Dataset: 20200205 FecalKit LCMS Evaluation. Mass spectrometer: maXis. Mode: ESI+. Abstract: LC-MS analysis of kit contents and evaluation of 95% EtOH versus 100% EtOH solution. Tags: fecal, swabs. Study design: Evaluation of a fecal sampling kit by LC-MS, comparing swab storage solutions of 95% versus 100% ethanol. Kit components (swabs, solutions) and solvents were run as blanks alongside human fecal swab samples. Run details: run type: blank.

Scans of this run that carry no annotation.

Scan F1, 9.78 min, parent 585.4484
80.9170|17
109.0413|8
186.8654|8
216.9066|9
223.1251|8
233.9641|7
257.1396|7
279.1157|9
299.1132|8
311.2885|7
335.1471|7
341.1341|9
345.1382|7
361.1803|8
391.1278|7
463.9387|10
467.1660|8
523.2375|8
541.0398|10
583.2861|10
583.3118|10
585.4467|100

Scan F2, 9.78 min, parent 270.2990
80.9205|7
82.9128|6
95.0174|6
102.0981|7
115.0513|5
138.0385|5
140.0901|6
181.0621|7
187.2061|6
189.0986|5
197.0663|6
203.0102|7
212.2181|8
212.9170|5
213.0893|5
215.0143|4
215.0482|5
226.2422|9
232.9527|5
246.0054|7
254.2461|7
270.3028|100

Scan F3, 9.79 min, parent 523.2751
80.9181|34
107.9406|43
123.0165|83
131.0100|40
150.0430|34
179.0467|35
191.0081|38
226.9277|35
237.0979|64
249.1342|33
267.1054|37
294.1778|37
298.3381|51
353.1602|41
371.1546|49
403.1878|34
463.2352|43
467.2868|35
496.3907|43
520.3928|40
521.2643|54
521.3077|100

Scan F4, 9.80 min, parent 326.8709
90.9470|100
111.0514|9
137.0346|29
155.0463|17
165.0304|10
167.0077|9
181.0641|12
191.0128|15
197.0643|16
209.0950|10
230.8825|10
235.0784|10
241.1252|11
243.8661|11
244.9184|11
255.1065|10
267.1374|16
269.1291|9
297.1577|11
325.1181|19
325.1449|51
325.1874|13

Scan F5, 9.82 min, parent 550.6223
123.0164|2
158.9404|2
163.0522|1
165.0307|1
180.8981|1
197.0623|1
248.9715|1
260.0134|1
273.0642|1
293.1586|1
296.1506|2
296.3273|1
298.3353|12
299.3439|2
301.0442|1
307.1026|1
461.2851|2
491.3825|2
547.4282|1
547.5072|1
548.2816|2
550.6291|100

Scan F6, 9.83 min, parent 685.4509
122.9884|60
132.9627|94
139.0753|60
159.9755|59
213.1156|63
226.9389|100
265.0906|69
266.0579|69
266.0958|74
267.1030|81
275.1826|73
283.1049|77
293.1722|76
295.1423|60
297.8705|63
357.1385|69
368.1023|64
459.2120|70
521.3113|60
613.5351|61
655.9286|63
683.3736|61

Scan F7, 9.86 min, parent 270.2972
79.9942|54
90.9476|66
96.8925|54
99.0536|51
109.0399|58
123.0165|92
124.0648|66
125.0331|65
134.9805|48
137.0317|100
186.2038|49
190.8823|60
197.1362|60
201.9408|55
211.9905|65
221.1047|51
222.1124|62
226.9809|62
233.1245|68
251.1766|63
252.1520|57
253.2042|71

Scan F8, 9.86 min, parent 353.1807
80.9173|46
81.0006|23
90.9471|26
109.0693|19
123.0586|18
146.9842|19
207.0848|29
210.9545|19
216.8865|19
223.0796|33
223.1109|22
226.9390|45
227.1233|22
237.0975|22
263.1439|27
265.0889|19
287.1032|19
293.1297|29
295.0934|25
312.1171|21
351.1737|100
351.2119|77

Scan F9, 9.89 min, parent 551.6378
80.9164|4
132.9619|3
173.0036|3
177.0691|3
208.8721|4
211.0764|3
216.9065|8
253.1299|3
264.9961|3
288.1453|3
291.2242|2
297.3241|4
298.3342|19
351.1718|2
365.1825|3
369.0887|4
423.2315|3
495.2628|4
507.3836|3
549.2964|2
549.3523|3
551.6300|100

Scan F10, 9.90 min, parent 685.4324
206.8772|4
216.9120|4
235.1170|3
239.1111|4
260.9188|3
311.1310|4
329.1478|3
335.1693|4
352.8921|3
369.1927|4
384.0137|4
420.9534|3
426.9810|3
441.1196|4
467.5704|3
518.9799|4
571.0000|4
683.2346|4
683.3044|4
683.3658|4
683.6494|6
685.4341|100

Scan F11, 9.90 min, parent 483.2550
90.9481|31
123.0156|26
140.8824|15
181.0633|28
193.0594|21
197.0671|18
209.0596|19
235.0806|21
237.0908|27
239.1375|17
250.9787|21
276.8659|17
277.1187|22
310.1640|17
315.1109|19
349.1495|22
351.1696|33
399.1444|15
401.9617|15
437.1571|15
481.2488|67
483.2543|100

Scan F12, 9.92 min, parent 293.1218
82.9154|17
123.0168|25
124.0642|11
135.0550|10
148.8786|13
158.9437|26
167.0262|10
179.0516|10
179.0617|13
221.0612|14
225.0576|17
226.9357|37
235.0150|11
235.0787|16
235.1116|51
236.1241|18
237.0984|17
248.1525|11
275.1221|12
279.0962|11
291.1193|15
293.1259|100

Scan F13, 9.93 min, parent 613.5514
80.9667|15
178.9825|12
197.0546|14
237.0983|23
285.1158|14
293.1039|12
294.9606|13
309.1573|16
310.9259|12
335.1367|12
345.1447|15
437.2103|12
453.3227|13
475.8261|12
480.2466|13
493.3179|12
565.0362|13
610.3425|20
611.2983|18
611.3607|19
611.4127|14
613.5521|100

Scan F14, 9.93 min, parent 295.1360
80.9181|33
90.9462|69
95.0561|19
111.0560|24
123.0176|46
124.0657|16
158.9424|85
177.0717|25
179.0472|17
179.1191|16
211.0820|18
223.0785|15
226.9345|15
227.0070|16
235.1161|61
237.0947|100
254.2546|16
258.1064|16
260.1057|16
293.1268|21
293.1601|30
293.2130|18

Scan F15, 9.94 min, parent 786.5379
122.0704|37
124.0613|100
152.0222|9
159.0211|11
200.9574|8
210.9793|7
221.0974|10
223.0819|12
260.1162|10
269.0784|8
280.0755|8
315.1878|9
335.1742|7
415.1849|8
424.2875|8
443.2461|9
465.2814|8
480.5120|7
501.1549|7
517.3851|8
663.4594|11
664.4490|10

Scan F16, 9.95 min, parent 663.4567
123.0176|11
179.0439|9
222.9693|10
293.0876|10
293.1608|10
311.1335|10
327.0655|23
353.1116|11
383.1334|19
439.2071|24
495.2578|50
496.2577|24
551.3209|31
552.3339|14
575.9014|10
607.3887|20
608.3898|19
661.2817|10
661.3738|16
661.4560|12
661.5042|10
663.4603|100

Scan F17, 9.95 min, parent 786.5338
120.0521|9
122.0696|65
123.0127|13
124.0607|100
195.0856|11
199.0131|9
258.0394|9
259.0784|9
350.1790|9
368.0393|10
385.1691|15
439.2005|21
495.2689|10
496.2675|15
497.2777|9
551.3199|9
552.3411|11
607.3837|11
663.4473|27
664.4526|13
783.1708|14
784.4582|13

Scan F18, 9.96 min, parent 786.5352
122.0715|58
124.0624|100
195.0763|5
195.1385|7
200.9405|8
216.9095|8
256.9927|6
267.1139|9
293.0860|6
365.1813|9
376.3006|6
389.1426|6
437.2165|6
439.2001|19
495.2572|11
552.3229|8
601.8414|7
607.3876|18
663.4601|18
664.4559|23
685.5881|7
784.4224|8

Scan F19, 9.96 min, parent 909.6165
124.0618|71
125.0702|8
125.1098|9
246.2251|10
247.0767|12
247.1526|100
248.1100|8
248.1482|12
252.0759|7
269.0715|10
347.1736|8
367.8600|7
396.1941|7
449.2041|8
456.8683|8
653.3030|7
655.4378|7
673.3321|9
685.4388|10
905.3624|9
907.5928|11
907.8450|8

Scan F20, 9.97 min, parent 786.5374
122.0722|34
123.0708|8
124.0617|100
125.0640|7
181.0655|4
216.9010|4
251.1141|3
327.0684|7
371.1766|4
427.2233|4
495.2695|8
551.3214|11
552.3233|4
553.3326|4
607.3989|5
608.3850|5
663.4514|20
664.4539|14
666.4498|5
783.3375|4
783.6660|4
786.5405|4

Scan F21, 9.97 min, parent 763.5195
101.0432|100
102.0441|33
207.0982|11
226.9363|15
235.0251|11
251.1061|15
273.0760|11
295.1092|16
327.1659|12
345.1389|11
397.0825|12
413.2256|13
417.0851|11
443.2231|12
460.3641|12
491.2843|14
703.5486|12
708.1580|11
760.4811|11
761.5645|12
761.6091|12
763.5106|16

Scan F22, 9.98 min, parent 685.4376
685.4375|100

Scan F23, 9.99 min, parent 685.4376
685.4371|100

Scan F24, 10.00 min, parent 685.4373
685.4370|100

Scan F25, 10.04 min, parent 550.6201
82.0075|1
157.0884|1
158.9478|1
172.9974|1
176.9916|1
235.0750|1
237.0937|2
251.1101|1
265.0964|1
298.3346|11
299.3372|2
307.1898|1
309.1923|1
321.1230|1
345.1164|1
348.1778|1
353.2103|1
365.1548|1
392.0210|1
401.2197|1
548.6353|1
550.6274|100

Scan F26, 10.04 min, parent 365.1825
80.9172|87
82.9132|27
90.9473|46
123.0242|32
124.0592|28
129.0664|28
158.9401|48
159.0209|29
176.0204|31
177.0799|37
193.0661|31
197.0640|27
226.9361|72
233.0977|40
237.1021|41
251.0672|25
263.0409|29
298.8496|29
306.1329|54
307.1394|100
309.1213|38
363.2041|92

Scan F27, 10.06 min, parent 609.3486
80.9174|8
82.9124|10
118.9939|7
120.9651|6
167.0065|7
175.0100|11
197.0593|12
205.0632|7
216.9078|9
226.9333|13
235.1703|7
237.0976|6
253.1241|7
268.2810|7
276.9839|7
279.1375|8
305.1270|8
456.0136|7
495.2165|7
533.3029|8
607.3079|17
609.3452|100

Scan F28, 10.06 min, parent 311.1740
123.0148|51
124.0577|27
128.1143|20
137.0354|27
139.0550|20
153.0310|21
158.9509|32
163.0510|22
179.0512|21
181.0266|21
181.0613|24
187.1034|25
192.0487|22
193.0640|52
195.0424|23
207.0895|21
253.9985|23
268.2519|23
269.2932|24
279.1053|22
309.1203|100
309.1518|63

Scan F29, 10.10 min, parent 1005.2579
121.0380|13
163.8654|12
193.0706|16
195.0772|14
198.9796|13
200.9322|12
223.0403|14
225.0349|12
226.8637|17
226.9312|12
299.0584|21
308.9410|14
310.1184|14
323.1776|13
328.1116|13
358.0510|12
383.1664|13
461.2318|14
473.2650|13
601.2800|12
819.9033|13
1003.2586|100

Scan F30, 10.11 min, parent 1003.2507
184.8695|16
199.0624|13
223.0477|13
239.0808|22
266.9854|21
281.0449|21
307.0033|12
307.0681|14
341.0120|16
343.1540|12
347.2505|12
357.0564|12
359.0208|26
371.0968|21
372.0908|27
373.0840|12
425.2250|11
433.1713|12
493.0159|12
499.3060|13
1001.6295|13
1003.2542|100

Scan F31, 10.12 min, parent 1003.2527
158.9403|11
226.9311|11
229.0479|9
279.1495|10
287.0319|13
299.0483|16
355.0579|17
356.0649|14
357.0620|18
358.0563|10
359.0292|11
371.0892|24
373.0945|13
374.0725|11
375.0878|10
445.1096|30
447.1169|25
477.0968|9
834.6742|11
954.1595|9
1001.2965|15
1003.2538|100

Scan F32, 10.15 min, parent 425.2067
80.9169|13
123.0162|12
161.0705|9
179.0846|18
193.0707|8
216.9040|10
226.9389|11
235.1185|7
237.0960|11
252.1143|7
290.9510|12
293.1254|9
297.1211|11
307.0447|7
307.1386|7
309.1455|9
349.1503|7
423.1458|12
423.1917|43
423.2263|41
423.2895|10
425.2075|100

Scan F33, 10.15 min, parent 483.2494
83.0563|11
123.0173|35
137.0341|14
137.1147|14
155.0356|14
193.0672|15
237.0832|11
250.1006|11
253.0899|11
284.1006|13
309.1245|12
309.1507|15
323.1008|16
344.9693|12
348.2136|12
355.2034|12
368.9771|11
408.1367|11
414.9472|12
421.1940|14
481.2537|100
483.2448|27

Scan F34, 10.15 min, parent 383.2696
80.9169|36
90.9449|53
121.0350|35
123.0160|54
124.9964|38
137.0339|45
179.0834|34
183.0434|43
195.0794|52
198.0613|28
209.0630|44
214.9712|41
235.0786|32
251.1188|30
278.1385|43
307.1419|36
311.1336|37
321.1520|38
381.1832|76
381.2156|29
381.2524|40
383.2690|100

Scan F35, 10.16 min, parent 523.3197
80.9164|47
123.0169|97
140.0679|51
153.0670|70
177.0687|44
216.9072|60
223.0720|44
226.2015|48
231.0417|50
233.1339|47
267.1109|65
270.3010|100
279.1064|60
293.1430|52
296.3172|72
299.3318|73
337.1136|46
355.1343|81
386.9853|97
393.2117|54
482.9818|53
521.2374|78

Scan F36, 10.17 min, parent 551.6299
181.0609|3
187.0144|3
190.0806|2
216.9072|3
232.0556|2
251.1142|2
262.1335|2
273.0919|2
298.3352|16
299.3399|6
309.1036|3
318.2048|2
341.0307|2
350.1489|2
383.1733|3
413.1995|2
437.5270|2
486.1003|4
495.0640|2
549.1959|3
549.3152|4
551.6315|100

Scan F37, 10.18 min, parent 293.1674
90.9470|100
107.9377|17
110.9791|15
123.0174|37
132.9632|15
137.0352|22
146.9860|19
158.9407|49
163.0594|16
177.0653|20
179.0491|55
199.9794|30
205.1372|16
221.0634|17
221.0986|26
226.9348|59
233.0978|20
235.0766|30
235.1150|27
237.0971|41
291.1415|59
291.1835|41

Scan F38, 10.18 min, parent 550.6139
89.0295|23
107.9404|21
123.0137|53
184.9738|23
216.9041|41
218.8972|21
226.9394|31
237.1004|23
243.9265|42
291.1130|23
298.3360|100
299.3405|68
309.1186|20
323.1394|20
349.2305|22
351.1671|28
437.1782|28
491.2807|27
532.3894|21
547.2796|20
547.3528|33
548.6170|28

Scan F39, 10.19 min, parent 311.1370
83.0546|9
107.9352|14
115.0461|9
123.0170|15
137.0343|27
164.0950|8
175.0168|14
179.0467|26
181.0643|18
195.0789|8
223.0325|9
235.1243|9
243.9914|8
249.1351|10
254.9734|11
255.1149|9
274.9535|8
275.0477|9
309.0496|9
309.1216|30
309.1517|25
311.1360|100

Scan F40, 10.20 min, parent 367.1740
80.9177|26
90.9475|28
121.0344|15
123.0160|39
123.0565|17
137.0344|42
162.9736|14
165.0288|20
181.0670|39
183.0421|25
193.0662|43
237.0959|25
251.1091|18
252.8676|17
277.1273|15
293.1229|18
295.1411|16
320.1071|16
324.0997|14
365.1251|73
365.1841|100
365.2217|19

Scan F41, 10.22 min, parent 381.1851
123.0160|12
137.0332|14
156.0910|6
169.0284|7
181.0634|5
195.1213|6
197.0613|12
223.0793|8
226.1295|7
226.9315|10
237.0957|10
265.0927|9
267.1034|8
293.1636|9
311.1142|6
319.1448|6
321.1560|8
323.1400|9
379.1638|26
379.2099|8
379.2933|8
381.1836|100

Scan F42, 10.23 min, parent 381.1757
90.9462|14
137.0338|13
163.0540|10
175.0168|10
181.0632|11
193.0601|15
209.0587|21
226.9409|14
253.1176|14
265.1068|13
279.1803|11
309.1224|11
314.1186|11
315.1725|13
317.1109|11
319.2125|10
338.3388|12
379.1268|16
379.1646|47
379.1983|15
379.2468|15
381.1779|100

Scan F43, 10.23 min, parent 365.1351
83.0568|30
90.9484|69
123.0165|75
141.0619|23
149.0342|24
158.9388|33
163.9503|24
179.0541|42
193.0248|25
193.0594|23
196.0407|26
207.0854|32
209.0642|45
226.9359|81
251.1119|23
263.1853|39
267.1052|23
279.1116|23
295.1023|24
305.1257|40
307.1388|32
363.1715|100

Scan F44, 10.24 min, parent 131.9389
86.0656|3
89.0295|2
103.9293|13
105.9269|5
121.9414|100
123.9384|5
124.9353|2
131.9375|89

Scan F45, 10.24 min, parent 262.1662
90.9481|45
103.9592|35
107.0322|33
123.0214|44
132.9621|32
134.9761|35
145.0007|25
147.0590|34
147.0963|45
149.0765|37
179.0094|25
193.0262|36
194.9423|32
205.0671|33
207.1228|20
214.1970|37
217.0316|24
228.0228|37
233.1043|28
246.1404|32
248.1193|38
262.1671|100

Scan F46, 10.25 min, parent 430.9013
121.0382|9
157.0580|8
158.9424|36
170.9460|14
175.0139|10
179.0487|13
180.0898|8
184.9678|10
191.0107|8
206.8781|8
226.9346|100
283.0484|9
307.8566|8
311.2965|9
330.1545|9
361.1345|14
371.1539|16
390.9391|10
428.2278|23
429.2189|22
429.2439|22
429.3140|10

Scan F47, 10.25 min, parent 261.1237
90.9483|78
123.0554|46
132.9646|100
140.0616|33
146.0508|51
155.0179|46
173.0325|29
189.0730|40
192.8916|69
195.9517|30
201.0429|61
201.0655|41
203.0180|48
204.0860|30
208.1929|21
217.1391|46
247.1053|25

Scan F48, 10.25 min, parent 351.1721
80.9160|21
90.9461|17
121.0371|15
123.0164|40
139.0556|13
140.0070|10
148.0647|11
203.0941|11
216.9092|12
221.0987|11
226.9349|16
233.1039|17
260.9375|11
265.1190|12
293.1232|24
294.1601|11
295.1497|16
305.0883|13
310.0807|13
332.1566|14
349.1736|58
351.1684|100

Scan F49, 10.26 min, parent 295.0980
90.9470|100
111.0603|9
123.0159|30
137.0699|9
158.9451|64
168.9822|9
177.0710|19
179.0435|13
195.0876|29
198.9788|9
205.0658|11
207.1217|9
221.0981|15
226.9341|85
235.1126|12
237.0961|14
269.1027|10
275.1132|8
293.0851|15
293.1254|57
293.1593|28
293.1919|12

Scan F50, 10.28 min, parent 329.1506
83.0203|9
90.9473|37
121.0351|19
123.0263|13
137.0340|60
139.0498|10
140.0567|14
158.9433|23
160.9498|9
183.0435|9
191.0110|12
197.0606|32
209.0622|9
255.1061|13
259.1332|11
261.1239|10
299.1009|10
327.0894|12
327.1355|18
327.1715|33
327.2076|15
329.1483|100

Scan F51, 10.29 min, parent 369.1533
107.9375|36
110.9769|23
123.0167|49
137.0330|93
151.0782|20
175.0148|34
181.0654|33
193.0637|33
195.0469|20
197.0609|21
209.0612|20
223.0742|22
239.0666|21
259.1160|24
295.1476|26
301.0622|20
309.1200|30
309.1940|27
311.1042|22
367.1255|26
367.1638|65
367.2022|100

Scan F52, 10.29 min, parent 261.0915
90.9447|59
124.0622|50
125.0361|70
145.0015|52
149.0383|46
149.0835|100
163.0552|39
205.0396|56
206.1006|59
214.0042|46
232.0120|74

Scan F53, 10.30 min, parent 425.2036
81.9649|10
90.9460|14
102.9837|7
123.0178|44
123.0550|10
124.0221|10
124.0652|9
140.0053|7
159.0494|8
181.0666|8
198.1137|8
218.9044|12
221.0949|9
235.1102|9
277.1261|9
295.1417|17
307.1523|8
356.1337|8
422.2148|11
422.9235|8
423.1986|67
425.2084|100

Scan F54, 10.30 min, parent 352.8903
80.9186|35
82.9141|19
90.9472|29
123.0530|18
158.9404|17
163.0582|24
179.0855|27
183.0473|12
206.0463|13
209.0600|11
212.1915|14
213.1871|12
216.9065|20
218.9063|15
236.1221|13
248.9824|13
263.1609|11
285.1184|19
287.1523|17
295.1421|15
351.1058|11
351.1700|100

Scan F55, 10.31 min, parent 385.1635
90.9454|25
107.9404|17
123.0163|31
137.0332|53
148.9171|17
180.1046|19
183.0431|19
184.0880|18
185.8778|17
191.0102|18
197.0586|24
216.9047|17
219.1282|21
237.0989|24
251.1082|19
255.1072|52
299.0974|16
315.1911|26
383.1645|38
383.2018|59
383.2704|100
383.3982|25

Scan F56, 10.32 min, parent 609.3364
123.0158|12
139.0143|13
144.9983|8
181.0645|8
195.0484|8
195.0786|11
233.0593|11
254.9569|8
267.1089|13
280.1501|21
295.1487|11
313.1494|10
333.1671|8
337.2050|9
351.1422|12
377.2491|8
380.2923|9
401.2210|8
506.2256|8
607.2532|10
607.4115|11
609.3358|100

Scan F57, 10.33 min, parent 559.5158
80.9187|10
112.0605|9
127.0842|10
135.0590|11
151.0909|11
184.8735|14
226.9357|12
242.8380|10
253.1280|9
262.1045|9
299.1262|10
304.1036|11
311.1331|16
315.9922|9
367.0173|9
393.1690|10
399.1304|10
427.2290|14
443.1597|15
557.2960|42
557.4208|10
559.5131|100

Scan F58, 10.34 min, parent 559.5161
80.9173|8
158.9435|5
181.0629|7
203.0874|4
211.0814|7
216.9052|5
226.9373|11
243.9246|6
285.1355|4
315.1442|5
319.1797|5
325.0155|5
420.8760|5
449.1859|5
489.2804|6
494.2535|5
503.3943|6
556.2834|7
557.2367|5
557.2834|9
557.4347|11
559.5173|100

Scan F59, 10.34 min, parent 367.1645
82.9146|21
118.9821|11
137.0344|11
174.9865|13
181.0625|15
231.0872|18
232.9935|12
235.0775|14
237.0982|26
243.1175|9
249.0931|14
251.0788|17
295.1350|20
298.9852|15
306.1628|10
307.1335|11
307.1770|28
309.1582|13
365.1385|38
365.1840|40
365.2509|16
367.1674|100

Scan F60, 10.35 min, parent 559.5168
82.9117|6
90.9461|4
101.0410|6
134.9852|4
158.9410|5
181.0589|4
205.0295|8
205.0976|4
215.0589|4
223.0888|4
240.8955|4
255.1058|6
301.1638|5
338.2094|5
491.2639|5
492.2500|4
556.2472|5
557.2523|10
557.2855|10
557.4449|7
557.4897|5
559.5119|100

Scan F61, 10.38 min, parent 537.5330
123.0197|40
145.0837|16
159.0153|15
175.0131|19
195.0795|14
216.9055|25
226.9391|16
281.2816|42
282.2680|100
283.2668|24
293.1193|17
293.1581|15
295.1001|22
300.9561|16
333.0464|18
353.1817|17
361.9392|17
379.1722|20
534.2301|17
535.2884|20
535.6151|17
537.5297|52

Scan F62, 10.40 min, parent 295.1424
90.9465|70
97.0346|6
123.0169|9
124.0264|5
124.9954|5
137.0698|5
158.9432|71
177.0723|6
179.0903|6
195.0794|13
205.1007|5
207.0765|6
223.1132|5
226.9359|33
231.1142|5
235.1146|16
237.0948|14
249.1301|8
279.0649|5
293.0814|5
293.1614|10
295.1400|100

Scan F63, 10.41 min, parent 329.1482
82.9156|15
90.9462|29
92.9545|8
123.0183|14
138.0361|18
143.0249|7
158.9415|13
158.9792|8
170.9777|8
181.0655|14
183.0444|17
191.0410|11
204.9770|7
240.2561|11
255.1100|20
261.0480|7
270.9738|7
286.9724|7
288.7441|9
327.1261|12
327.1759|20
329.1471|100
